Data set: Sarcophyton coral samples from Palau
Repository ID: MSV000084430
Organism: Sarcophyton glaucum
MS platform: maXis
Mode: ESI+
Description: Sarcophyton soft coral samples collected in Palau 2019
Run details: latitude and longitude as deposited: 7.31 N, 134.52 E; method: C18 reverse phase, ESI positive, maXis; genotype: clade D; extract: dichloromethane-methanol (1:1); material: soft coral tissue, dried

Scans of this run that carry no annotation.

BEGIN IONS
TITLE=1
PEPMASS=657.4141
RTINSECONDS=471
341.1980 100
657.4146 48
655.3991 27
342.2013 21
355.1779 18
339.1831 15
343.2143 15
325.2036 12
311.1504 11
357.1937 10
340.1897 10
371.1752 6
325.1665 6
356.1799 5
359.2132 4
107.0549 4
373.1922 4
END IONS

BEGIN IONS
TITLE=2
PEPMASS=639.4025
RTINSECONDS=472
325.2030 100
326.2063 22
639.4025 15
END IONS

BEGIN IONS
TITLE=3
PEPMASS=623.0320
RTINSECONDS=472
623.0320 100
540.0040 75
477.9854 28
558.0160 26
393.9633 17
475.9890 15
455.9831 12
413.9705 12
621.3906 10
415.9654 9
541.0056 8
331.9429 7
351.9500 6
563.3475 4
457.9775 4
289.9311 4
353.9470 4
END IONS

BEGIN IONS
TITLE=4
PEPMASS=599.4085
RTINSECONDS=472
145.0757 100
157.0775 88
121.0737 83
133.0732 79
171.0946 73
173.1101 70
599.4080 69
195.0975 65
107.0550 63
199.1279 60
161.1096 56
542.3438 54
209.1130 53
147.0933 53
185.1117 53
159.0927 52
581.3956 50
119.0565 48
223.1316 48
169.0789 47
292.1409 46
135.0907 44
197.1121 44
105.0389 43
211.1289 43
131.0585 42
123.0887 41
235.1316 41
END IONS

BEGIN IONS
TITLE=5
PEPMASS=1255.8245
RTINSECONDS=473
639.4025 100
325.2033 45
640.4056 39
641.4113 15
326.2086 10
323.1877 5
642.4179 4
643.4317 3
END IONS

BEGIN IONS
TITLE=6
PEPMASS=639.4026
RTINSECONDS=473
325.2031 100
326.2063 22
323.1874 19
639.4035 18
324.1937 10
338.1741 4
339.1834 4
END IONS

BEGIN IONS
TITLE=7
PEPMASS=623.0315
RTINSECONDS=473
623.0318 100
540.0040 83
477.9854 29
558.0146 27
393.9637 19
475.9892 18
455.9821 15
621.3901 14
413.9693 11
415.9661 11
541.0068 10
331.9436 8
289.9300 6
351.9524 6
563.3503 5
457.9784 4
329.9491 4
290.9149 4
478.9825 4
END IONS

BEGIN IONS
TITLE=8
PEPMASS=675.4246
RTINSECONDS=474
341.1987 100
675.4251 36
673.4112 36
371.1759 35
343.2123 35
357.1952 24
339.1819 21
342.2044 20
355.1783 20
587.3336 13
356.1844 12
373.1886 12
359.2106 11
672.4082 11
340.1863 9
372.1780 9
327.2173 8
317.1599 7
344.2159 7
325.2043 7
389.1880 7
299.1512 6
588.3337 6
324.1930 5
358.2030 5
315.1784 5
147.0910 5
329.1991 5
END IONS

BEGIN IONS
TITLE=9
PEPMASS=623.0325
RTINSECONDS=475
623.0322 100
540.0035 82
477.9850 29
558.0154 25
475.9899 19
393.9645 17
455.9832 14
413.9710 13
415.9666 12
541.0071 9
331.9438 9
621.3924 7
351.9517 6
289.9305 6
457.9795 5
353.9454 4
559.0181 3
END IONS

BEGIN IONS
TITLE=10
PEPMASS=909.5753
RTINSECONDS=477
909.5754 100
906.5323 24
459.3040 18
905.5312 13
907.5352 11
849.5556 7
501.2411 5
460.3069 5
850.5543 4
473.2469 4
184.0522 2
431.3090 2
851.5613 2
441.2202 2
502.2435 1
653.3185 1
656.3420 1
440.3064 1
755.4484 1
486.2480 1
474.2484 1
655.3351 1
891.5663 1
399.2068 1
END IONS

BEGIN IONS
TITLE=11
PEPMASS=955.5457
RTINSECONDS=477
955.5445 100
679.3318 10
680.3342 3
793.4919 1
517.2709 1
333.2304 1
681.3379 1
347.0836 1
794.4988 1
305.1969 1
END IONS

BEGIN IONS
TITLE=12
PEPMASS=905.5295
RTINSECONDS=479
905.5288 100
653.3187 6
313.2620 5
655.3291 3
561.4493 2
657.3486 2
743.4736 2
654.3187 2
184.0541 2
562.4581 2
656.3325 1
113.0667 1
651.3088 1
744.4921 1
323.2117 1
459.3029 1
314.2642 1
587.5519 1
903.5648 1
850.5504 1
902.6334 1
104.0763 1
903.6517 1
902.5723 1
324.2175 1
407.3151 1
658.3542 1
307.2158 1
END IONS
